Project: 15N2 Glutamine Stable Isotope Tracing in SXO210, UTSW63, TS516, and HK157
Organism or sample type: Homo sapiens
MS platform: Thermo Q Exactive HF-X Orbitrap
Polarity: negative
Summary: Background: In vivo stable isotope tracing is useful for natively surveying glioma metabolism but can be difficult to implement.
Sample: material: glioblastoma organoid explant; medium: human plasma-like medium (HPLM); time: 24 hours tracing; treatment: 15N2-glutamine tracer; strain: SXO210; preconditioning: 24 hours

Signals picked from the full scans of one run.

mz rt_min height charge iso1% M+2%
122.033 9.75 1.7e6 1 4 -
165.058 9.75 1.2e6 - - -
119.035 9.81 1.1e7 - - -
164.979 9.83 8.1e5 - - -
121.029 9.93 2.8e7 - - -
164.979 9.94 1.0e6 - - -
101.024 10.04 1.1e6 - - -
165.019 10.14 8.6e7 - - -
94.981 10.18 1.6e6 - - -
165.019 10.22 8.8e7 - - -
121.029 10.22 2.3e7 - - -
121.030 10.26 1.5e7 - - -
119.035 10.26 1.1e7 - - -
165.019 10.29 8.3e7 - - -
172.958 10.35 3.5e6 - - -
156.991 10.35 1.3e6 - - -
232.924 10.35 1.0e6 - - -
164.979 10.39 9.2e5 - - -
165.019 10.47 1.3e8 - - -
101.061 10.51 1.6e6 - - -
164.980 10.51 1.2e6 - - -
167.023 10.51 9.4e5 1 10 -
106.041 10.51 6.9e5 - - -
165.059 10.53 1.2e6 1 7 -
165.015 10.53 9.0e5 - - -
119.035 10.55 1.2e7 1 4 2
96.960 10.55 9.5e5 - - -
101.061 10.57 2.3e6 - - -
165.058 10.57 1.1e6 - - -
121.029 10.59 2.2e7 - - -
165.016 10.59 1.1e6 - - -
88.988 10.59 8.6e5 - - -
164.979 10.59 8.5e5 - - -
119.035 10.61 1.2e7 1 4 1
121.029 10.62 2.2e7 - - -
119.035 10.64 1.0e7 - - -
94.981 10.64 1.6e6 - - -
164.980 10.64 7.3e5 - - -
165.059 10.64 7.0e5 - - -
96.960 10.66 1.1e7 - - -
165.019 10.72 1.1e8 - - -
172.958 10.72 3.6e6 - - -
94.981 10.72 2.3e6 - - -
138.970 10.72 7.3e5 - - -
156.991 10.74 1.2e6 - - -
96.970 10.74 1.2e6 - - -
121.029 10.76 2.0e7 - - -
165.058 10.76 9.6e5 - - -
119.035 10.82 1.1e7 - - -
101.061 10.84 2.4e6 - - -
121.029 10.86 1.7e7 1 0 -
106.041 10.88 1.0e6 - - -
121.029 10.94 1.5e7 - - -
119.035 10.96 1.2e7 - - -
101.024 10.96 8.4e5 - - -
101.061 10.99 2.2e6 - - -
164.980 11.05 7.8e5 - - -
106.041 11.07 8.5e5 - - -
165.015 11.13 7.3e5 - - -
121.029 11.15 1.7e7 - - -
119.035 11.17 1.1e7 - - -
121.030 11.23 1.7e7 - - -
106.041 11.23 9.2e5 - - -
164.979 11.25 7.4e5 - - -
119.035 11.29 1.1e7 - - -
165.019 11.31 1.2e8 1 0 -
119.035 11.37 8.7e6 - - -
165.019 11.40 1.3e8 - - -
121.029 11.40 3.3e7 1 3 -
106.041 11.40 1.2e6 1 3 -
240.871 11.40 9.7e5 - - -
123.902 11.40 8.4e5 - - -
83.025 11.40 7.8e5 - - -
164.979 11.48 8.4e5 - - -
119.035 11.52 9.2e6 - - -
116.928 11.52 9.5e5 - - -
101.061 11.54 2.2e6 - - -
119.035 11.56 7.9e6 - - -
165.015 11.56 9.5e5 - - -
101.061 11.62 1.9e6 - - -
121.029 11.66 1.7e7 - - -
165.019 11.68 1.4e8 1 9 -
119.035 11.68 1.2e7 - - -
194.906 11.70 6.0e6 - - -
116.928 11.70 3.4e6 - - -
165.019 11.72 1.2e8 1 10 -
121.029 11.72 3.1e7 - - -
141.017 11.83 1.1e6 - - -
106.041 11.83 6.8e5 - - -
165.019 11.91 1.5e8 1 9 1
121.029 11.91 3.4e7 1 6 -
194.906 11.91 1.1e7 - - -
172.958 11.91 3.3e6 - - -
101.061 11.91 1.8e6 - - -
96.970 11.91 1.6e6 - - -
134.894 11.91 1.1e6 - - -
99.006 11.91 8.3e5 - - -
119.035 11.93 1.2e7 - - -
283.264 11.93 1.1e6 1 18 -
155.002 11.95 2.3e6 - - -
94.981 11.97 9.2e5 - - -
119.035 11.99 9.7e6 - - -
116.928 11.99 6.1e6 - - -
165.019 12.01 9.4e7 - - -
122.033 12.03 7.2e5 - - -
119.035 12.07 1.2e7 - - -
101.061 12.07 2.1e6 - - -
89.024 12.07 9.6e5 - - -
101.024 12.07 9.4e5 - - -
155.002 12.09 4.8e6 - - -
119.035 12.11 6.7e6 - - -
94.981 12.11 1.7e6 - - -
165.019 12.13 9.2e7 - - -
121.029 12.13 2.4e7 - - -
194.906 12.13 1.1e7 1 1 -
116.928 12.13 6.7e6 - - -
272.883 12.13 2.8e6 - - -
101.061 12.13 2.0e6 - - -
195.906 12.13 1.7e6 - - -
119.035 12.25 1.3e7 - - -
121.029 12.28 1.9e7 - - -
194.906 12.28 1.5e7 - - -
116.928 12.28 1.1e7 - - -
117.929 12.28 1.1e6 1 5 -
164.980 12.28 8.7e5 - - -
134.894 12.30 9.7e5 - - -
121.029 12.32 1.5e7 - - -
121.029 12.42 2.1e7 - - -
194.906 12.42 1.6e7 - - -
119.035 12.42 1.2e7 1 4 2
166.022 12.42 9.6e6 - - -
272.883 12.42 4.3e6 - - -
195.906 12.42 2.4e6 - - -
264.944 12.42 1.3e6 - - -
165.059 12.42 9.0e5 - - -
165.016 12.42 7.2e5 - - -
273.883 12.42 7.0e5 1 13 -
192.911 12.42 6.9e5 - - -
101.061 12.48 1.6e6 - - -
165.019 12.52 1.4e8 - - -
121.029 12.52 2.9e7 - - -
119.035 12.52 1.1e7 - - -
119.035 12.58 1.1e7 - - -
101.061 12.60 2.2e6 - - -
164.979 12.60 1.6e6 1 6 -
165.015 12.60 8.0e5 - - -
121.029 12.62 2.6e7 - - -
116.928 12.62 5.9e6 - - -
94.981 12.62 2.3e6 - - -
165.059 12.62 1.1e6 - - -
119.035 12.75 7.1e6 - - -
194.906 12.75 6.2e6 - - -
154.947 12.75 6.9e5 - - -
165.019 12.77 9.0e7 - - -
155.002 12.85 6.1e6 - - -
101.061 12.85 2.2e6 - - -
96.970 12.85 1.4e6 - - -
135.945 12.85 8.6e5 - - -
89.024 12.85 7.1e5 - - -
165.019 12.87 1.8e8 1 9 1
121.029 12.87 4.3e7 1 0 -
119.035 12.87 1.4e7 - - -
172.958 12.87 3.9e6 - - -
122.033 12.87 2.4e6 - - -
101.024 12.87 1.2e6 1 3 -
123.902 12.87 7.9e5 - - -
194.906 12.93 6.8e6 - - -
165.059 12.93 1.2e6 - - -
116.928 13.01 2.9e6 - - -
156.991 13.01 1.4e6 - - -
94.981 13.03 2.0e6 - - -
101.061 13.06 1.3e6 - - -
101.061 13.08 2.5e6 - - -
94.981 13.10 2.8e6 - - -
141.017 13.16 4.2e6 - - -
94.981 13.16 2.0e6 - - -
165.059 13.16 1.7e6 1 9 -
119.035 13.22 1.1e7 - - -
121.029 13.24 2.7e7 - - -
194.906 13.26 4.4e6 - - -
116.928 13.26 2.4e6 - - -
164.979 13.26 1.2e6 - - -
165.058 13.26 1.0e6 1 9 -
165.015 13.28 8.0e5 - - -
135.945 13.30 9.5e5 - - -
119.035 13.35 1.2e7 1 4 -
116.928 13.37 2.1e6 - - -
101.061 13.39 2.4e6 - - -
94.981 13.39 2.3e6 - - -
164.981 13.41 9.1e5 - - -
121.029 13.43 2.6e7 - - -
172.958 13.43 3.5e6 - - -
164.980 13.45 1.3e6 - - -
194.906 13.49 3.8e6 - - -
116.928 13.49 1.9e6 - - -
165.057 13.49 8.5e5 - - -
165.015 13.53 7.9e5 - - -
179.014 13.55 1.8e6 - - -
165.019 13.60 1.1e8 - - -
156.991 13.60 1.6e6 - - -
121.029 13.62 2.7e7 - - -
94.981 13.64 2.6e6 - - -
137.003 13.64 1.5e6 1 3 -
164.980 13.64 1.2e6 - - -
172.958 13.66 2.8e6 - - -
101.061 13.66 2.2e6 - - -
99.007 13.66 9.1e5 - - -
165.015 13.68 9.3e5 - - -
121.029 13.74 2.4e7 - - -
165.058 13.74 1.2e6 - - -
165.019 13.78 1.2e8 - - -
119.035 13.80 1.0e7 - - -
238.891 13.82 8.6e5 - - -
179.014 13.83 2.1e6 - - -
116.928 13.85 1.7e6 - - -
283.264 13.85 8.4e5 - - -
94.981 13.89 2.2e6 - - -
194.906 13.91 3.0e6 - - -
165.059 13.95 1.0e6 - - -
119.035 14.01 1.2e7 - - -
179.014 14.01 2.4e6 - - -
255.233 14.01 1.4e6 - - -
121.029 14.03 2.7e7 - - -
164.979 14.03 1.3e6 - - -
194.906 14.07 2.8e6 - - -
165.015 14.07 8.2e5 - - -
172.958 14.10 2.6e6 - - -
165.058 14.10 1.1e6 - - -
156.991 14.14 1.4e6 - - -
121.029 14.18 2.7e7 - - -
194.906 14.22 2.6e6 - - -
119.035 14.24 1.2e7 - - -
164.980 14.24 1.2e6 - - -
94.981 14.26 2.1e6 - - -
179.014 14.28 2.5e6 - - -
101.061 14.28 2.2e6 - - -
165.022 14.28 1.1e6 - - -
165.024 14.28 7.4e5 - - -
165.019 14.32 1.2e8 - - -
194.906 14.35 2.4e6 - - -
94.981 14.37 2.2e6 - - -
99.006 14.37 9.6e5 - - -
164.979 14.37 9.5e5 - - -
165.015 14.39 8.1e5 - - -
165.059 14.41 1.2e6 1 9 -
119.035 14.45 1.2e7 - - -
141.017 14.45 3.9e6 - - -
99.007 14.45 8.9e5 - - -
179.014 14.49 2.8e6 - - -
164.980 14.49 1.1e6 1 9 -
406.902 14.49 7.6e5 - - -
101.061 14.51 2.1e6 - - -
318.858 14.51 8.4e5 - - -
